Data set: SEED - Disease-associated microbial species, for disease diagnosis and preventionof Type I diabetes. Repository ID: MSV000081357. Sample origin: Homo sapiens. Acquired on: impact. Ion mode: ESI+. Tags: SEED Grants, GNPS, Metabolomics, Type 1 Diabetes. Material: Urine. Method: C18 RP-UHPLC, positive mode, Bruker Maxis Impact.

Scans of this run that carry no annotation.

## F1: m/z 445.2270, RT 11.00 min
445.2300:14 443.3294:100 389.1656:7 315.0930:4 179.0655:7

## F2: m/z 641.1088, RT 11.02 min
639.4265:32 638.9362:29 638.7526:53 638.6594:23 638.4224:100 638.1643:26 638.0866:66 583.3865:21 563.3676:30 554.3655:23 525.3427:43 505.3275:42 496.3265:46 467.8052:33 467.3036:72 447.2871:65 438.7867:38 438.2834:81 409.7680:41 409.2635:85 389.2472:58 380.2406:65 371.2366:30 351.2202:51 313.1928:28 186.1216:30 175.1307:21 117.0890:47

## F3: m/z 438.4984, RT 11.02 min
438.4977:100 436.3893:10 436.2720:1 186.2178:1 90.9749:1

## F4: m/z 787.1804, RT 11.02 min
785.5389:17 785.1840:9 784.8499:17 784.5176:26 784.1840:23 783.8667:14 783.5290:11 765.8571:8 765.5203:18 765.1891:37 764.8554:59 764.5199:100 764.1846:82

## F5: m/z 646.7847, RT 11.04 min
643.4857:9 643.4299:9 621.4108:15 563.3662:12 506.3339:8 505.3284:15 496.8276:9 496.3329:13 467.3041:15 447.2881:26 438.2826:16 409.2614:15 389.2460:19 380.2404:10 338.1042:9 337.1008:100 331.2031:9 313.1935:9

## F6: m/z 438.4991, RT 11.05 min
438.4982:100 436.3878:16 436.2657:1 371.1544:1 90.9775:1 85.1006:1

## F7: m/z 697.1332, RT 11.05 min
697.1336:100 695.5404:5 695.4749:9 694.9724:3 694.4665:4 693.4819:3 682.1931:2 679.4454:3 679.1954:7 678.9415:15 678.6942:18 678.4422:14 677.1194:2 649.7794:4 649.4366:5 649.1041:12 648.7704:30 648.4359:34 648.1000:16 226.9475:5 158.9626:3

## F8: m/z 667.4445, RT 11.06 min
667.4448:65 664.4581:8 649.4384:8 649.1061:22 648.7733:61 648.4374:98 648.1021:100 226.9485:5

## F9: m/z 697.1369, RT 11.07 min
697.1346:100 695.5385:6 695.4760:7 695.1378:2 694.4601:5 693.5375:2 679.4310:3 679.1951:7 678.9409:14 678.6891:14 678.4407:9 672.7800:2 667.6865:4 649.4454:3 649.1082:16 648.7692:22 648.4380:27 648.1060:12 629.4376:3 226.9489:5

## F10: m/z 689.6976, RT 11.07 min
689.6973:100 688.1171:5 687.7822:4 687.5165:13 687.4670:8 687.1140:4 686.5401:12 686.4548:9 686.1926:14 685.9468:7 674.6836:3 668.7913:3 668.4484:6 668.1163:13 667.7840:25 667.4456:17 666.7643:3 656.6733:3 649.0942:5 648.7776:11 648.4370:33 648.1010:34 438.7808:3 388.2403:3 333.1688:3 226.9452:8 158.9634:3

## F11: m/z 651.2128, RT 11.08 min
649.4402:11 649.1058:31 648.7714:65 648.4368:100 648.1024:87

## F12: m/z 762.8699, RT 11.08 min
761.1757:32 761.0390:5 760.8429:67 760.5087:100 760.1732:76 759.9980:4 759.8398:5 759.7459:5 759.4993:10 759.2461:6 737.5007:5 648.4451:4 583.3854:4 554.3706:6 525.3467:6 505.3302:5 496.3256:7 467.8066:4 467.3033:8 447.2852:4 438.2842:8 409.2592:4 389.2483:4

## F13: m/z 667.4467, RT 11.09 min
667.4486:100 665.4724:3 664.4613:5 663.9271:3 649.4409:4 649.1083:11 648.7715:28 648.4385:54 648.1027:54 226.9504:2

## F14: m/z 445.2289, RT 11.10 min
445.2276:23 443.3302:100 389.1665:9 315.0945:8 259.0280:5

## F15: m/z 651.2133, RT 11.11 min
649.4406:10 649.1065:29 648.7719:63 648.4374:100 648.1031:86 337.1009:5

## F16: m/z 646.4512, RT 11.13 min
644.4884:8 644.0953:9 643.7689:16 643.5228:10 643.4372:24 643.1021:9 621.4095:10 563.3720:11 505.3383:11 496.3262:8 447.2883:15 438.2866:21 409.2624:10 389.2469:9 337.1013:100

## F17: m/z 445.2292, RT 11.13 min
445.2313:23 443.3309:100 389.1677:11 333.1044:5 315.0992:5 179.0653:6

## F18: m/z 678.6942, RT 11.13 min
678.6919:61 676.5303:8 675.5244:10 675.4486:5 675.1872:6 366.1368:25 365.1326:100 338.1046:10 337.1020:44

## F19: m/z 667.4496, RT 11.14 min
667.4504:100 665.4651:1 664.6754:1 664.4594:2 664.1819:1 663.9260:1 649.1062:2 648.7733:5 648.4359:7 648.1053:9 467.3062:1 226.9507:1

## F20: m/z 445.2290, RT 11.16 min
445.2287:20 443.3306:100 389.1662:7 333.1016:4 315.0957:7 259.0295:7 179.0651:5

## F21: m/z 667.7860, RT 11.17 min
667.7858:100 664.4571:1 649.1118:1 648.7711:2 648.4410:3 648.1049:4 226.9506:1

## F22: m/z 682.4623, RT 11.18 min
682.4631:84 680.5867:6 679.6960:9 679.5361:4 679.4466:17 679.1945:25 678.9450:33 678.6916:10 667.9358:10 667.6870:10 667.4437:7 657.4327:4 367.1408:7 366.1367:36 365.1332:100 338.1050:16 337.1019:51

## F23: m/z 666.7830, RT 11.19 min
666.7797:100 664.5197:6 664.4507:13 664.1827:11 663.9351:15 663.6821:19 663.5453:6 663.4548:23 649.1028:5 648.7719:18 648.4359:31 648.1066:22 621.4116:5 525.3453:5 467.3051:7 447.2882:9 409.2645:5 389.2491:5 380.2428:6 186.1222:6

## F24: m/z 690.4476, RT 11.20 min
668.7881:10 668.4575:34 668.1221:62 667.7863:100 667.4529:86 667.1098:4

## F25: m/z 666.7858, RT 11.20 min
666.7803:100 664.5959:6 664.4579:20 664.1850:12 663.9290:21 663.6819:16 663.4623:31 648.7690:9 648.4385:23 648.1080:21 621.4091:9 563.3735:8 505.3279:8 467.3053:8 447.2908:8 438.2844:7 409.2664:7 389.2496:9 117.0902:6

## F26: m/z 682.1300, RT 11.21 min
682.1279:61 680.1841:6 679.6931:5 679.4416:9 679.1951:17 678.9475:30 678.6942:28 678.4462:8 668.1806:4 667.9358:8 667.6920:7 667.4440:7 366.1368:28 365.1335:100 365.0844:4 338.1049:9 337.1028:49

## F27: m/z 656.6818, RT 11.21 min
656.6815:100 654.5223:29 653.9040:5 653.5236:52 653.4191:11 621.4233:5 583.3881:5 554.3694:5 525.3574:5 505.3286:8 496.3239:10 467.8056:5 467.3076:12 447.2902:15 438.2852:18 409.7689:6 409.2613:9 389.2462:6 380.2432:11 371.2364:5 351.2211:6 339.1089:11 338.1066:9 337.1016:7 318.1755:11 317.1702:74 315.1535:5 117.0908:7

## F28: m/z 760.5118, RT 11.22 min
760.5114:100 758.9899:8 758.5561:4 757.5527:5 737.4985:6 675.4869:4 667.4589:5 612.4105:5 583.3873:7 554.3665:7 525.8490:7 525.3467:8 496.8245:7 496.3302:13 467.8056:5 467.3034:9 447.2905:7 438.7849:6 438.2859:13 409.7685:8 409.2650:8 389.2469:4 380.2458:6 186.1225:4

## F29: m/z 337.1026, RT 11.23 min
337.1027:100 335.1815:12

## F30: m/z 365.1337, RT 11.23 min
365.1332:100 363.2073:3 243.0962:5 226.9480:3 158.9630:8 105.0327:2 90.9755:14

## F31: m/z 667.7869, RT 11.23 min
667.7870:100 648.1025:1

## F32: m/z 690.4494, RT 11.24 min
668.7899:15 668.4564:30 668.1216:59 667.7874:98 667.4523:100

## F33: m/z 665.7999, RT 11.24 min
664.1848:33 663.9299:33 663.6777:43 663.4584:100 662.5787:25 662.5205:19 645.9286:19 645.6709:13 621.4124:20 505.3283:20 496.8266:16 496.3212:17 467.3064:19 447.2924:25 438.2845:22 409.2653:27 389.2492:22 380.2425:18 117.0904:13

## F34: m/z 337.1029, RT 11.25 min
337.1024:100 335.1816:17

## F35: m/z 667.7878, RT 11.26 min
668.1222:69 667.9409:1 667.7877:100 667.5911:1 667.4534:93 667.2618:1 667.1175:2 666.7812:2

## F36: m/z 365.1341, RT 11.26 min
365.1342:100 363.2121:2 243.1029:3 226.9488:5 163.0730:3 158.9623:15 105.0329:3 90.9760:15

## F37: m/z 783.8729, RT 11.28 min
783.8719:100 781.5124:3 781.0112:1 780.8604:2 780.5238:4 780.1975:4 765.8611:2 765.5323:4 765.1979:7 764.8615:18 764.5256:34 764.1902:25 760.8501:2 760.5134:4 760.1768:3 701.5059:2 675.4855:2

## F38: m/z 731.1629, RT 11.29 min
731.1613:100 729.5399:4 729.4714:4 729.2183:3 728.7443:2 728.5378:4 728.4904:3 727.9417:3 727.7117:2 727.4413:3 715.9772:2 715.7200:6 715.4703:9 715.2218:9 714.9637:7 711.1476:2 688.4399:5 687.4413:27 686.4353:50 685.4310:3 675.4892:2 667.7965:5 667.4556:5

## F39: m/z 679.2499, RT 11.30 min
677.5292:6 677.4556:18 677.1202:22 676.7814:12 676.5206:12 675.5155:5 663.4524:9 621.4176:5 607.3895:7 563.3751:6 551.3220:8 495.2637:8 447.2957:5 421.3081:5 409.2683:5 389.2477:6 366.1384:23 365.1341:100 338.1064:10 337.1027:52

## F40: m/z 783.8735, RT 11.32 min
783.8713:100 782.1915:1 781.7557:1 781.6066:1 781.5164:3 781.2109:1 780.8635:2 780.5305:5 780.1953:6 779.8601:2 765.8620:1 765.5239:3 765.1967:7 764.8619:11 764.5262:24 764.1895:15 760.8510:2 760.5040:2 760.1779:1 759.8411:1 759.5128:1 701.5133:2 667.7827:1 124.0862:1

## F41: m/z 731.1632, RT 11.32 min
731.1622:46 715.7280:4 715.4744:6 715.2176:6 714.9648:5 688.4414:11 687.4402:58 686.4377:100 685.4335:6

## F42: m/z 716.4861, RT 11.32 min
716.4866:100 714.9687:51 714.7133:4 714.5369:3 714.4592:3 713.5320:4 704.7142:4 704.4618:6 704.2132:7 703.9615:9 682.1979:3 681.9443:3 675.4903:14 668.7902:6 668.4550:19 668.1232:39 667.7861:61 667.4514:38 401.2292:4

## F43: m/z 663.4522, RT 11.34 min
663.4586:86 660.4349:47 660.1873:43 659.9392:28 621.4180:29 607.3897:42 563.3759:30 552.3302:32 551.3287:59 525.3495:37 505.3346:36 496.3277:53 496.2658:32 495.2656:100 467.8084:41 467.3080:78 447.2902:62 438.7894:46 438.2865:82 409.7679:35 409.2663:69 389.2504:52 380.2444:54 371.2378:28 351.2216:33 313.1966:29 175.1304:27 117.0902:36

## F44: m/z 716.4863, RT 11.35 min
716.4871:100 714.9691:61 714.7990:3 714.7181:4 714.5384:3 714.4637:3 714.2074:2 713.5732:4 704.7158:5 704.4668:7 704.2188:8 703.9614:8 696.1186:3 675.4960:6 668.7867:7 668.4606:14 668.3919:3 668.1230:45 667.7879:51 667.4536:28 401.2373:4 313.1955:3 226.9513:4

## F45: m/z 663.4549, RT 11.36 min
663.4607:96 661.5325:30 660.4356:61 660.1884:44 621.4126:31 607.3909:43 563.3770:30 554.3704:31 551.3245:67 525.8555:34 525.3510:53 505.3320:42 496.8320:41 496.3324:71 495.2632:100 467.8086:55 467.3079:86 447.2907:84 439.2022:35 438.7889:54 438.2863:94 409.7684:44 409.2656:91 389.2498:69 380.2445:52 371.2380:33 313.1971:35 117.0902:30

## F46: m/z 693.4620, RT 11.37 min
693.4589:16 668.7922:11 668.4601:28 668.1240:59 667.7888:100 667.4555:74

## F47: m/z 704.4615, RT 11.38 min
704.4654:68 702.8130:8 702.4896:44 702.4186:5 702.1459:71 701.8104:100 701.4810:100 701.4033:10 701.1953:4 701.1364:8 687.4759:4 687.1416:7 686.8011:6 686.4611:7 686.1339:4 668.1264:7 667.7897:14 667.4550:11 633.4849:5 607.3884:5 420.2555:6 419.2520:16 365.1342:18 362.9214:4 226.9515:37 158.9638:11

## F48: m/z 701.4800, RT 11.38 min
701.4838:100 699.9557:14 682.9672:6 682.7057:12 682.4526:19 682.1974:19 681.9511:19 679.4441:5 677.4581:5 677.1216:6 676.7886:7 668.4526:5 668.1178:9 667.8001:10 667.4497:13 633.4847:7 420.2519:5 419.2523:22 362.9285:8 327.2319:5 313.1953:4 226.9491:60 158.9637:11

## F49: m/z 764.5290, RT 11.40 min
764.5266:100 763.0005:3 762.7535:4 762.5024:2 762.2927:1 761.5118:1 761.1880:2 760.8426:2 760.5107:1 752.2398:1 752.0012:1 748.4945:1 748.2352:1 745.5028:1 745.1552:1 737.4967:1 729.9862:1 716.4840:1 701.5064:2 667.7928:1 667.4660:1 467.3080:1 409.2685:1 226.9508:1 101.0713:5

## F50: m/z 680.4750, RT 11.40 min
678.9488:7 678.6889:5 678.4502:17 678.1974:14 678.1288:8 677.9437:7 677.7921:16 677.4550:48 677.1205:48 676.7899:17 664.4548:7 663.4566:15 661.7803:5 608.3916:7 607.3886:17 563.3799:5 552.3331:6 551.3295:20 505.3398:5 496.2678:6 495.2656:11 409.2638:5 389.2502:5 367.1430:5 366.1382:19 365.1354:100 338.1095:10 337.1037:48

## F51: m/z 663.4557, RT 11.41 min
663.4625:98 661.5343:34 661.4426:22 660.9356:24 660.6893:49 660.4398:100 660.1894:75 659.9399:56 621.4222:25 563.3799:26 551.3282:24 525.3494:29 505.3322:32 496.8307:33 496.3329:47 495.2665:28 467.8085:42 467.3102:64 447.2897:50 438.7906:46 438.2871:79 409.7684:33 409.2651:64 389.2461:38 380.2453:43 371.2394:30 313.1967:22 186.1221:23
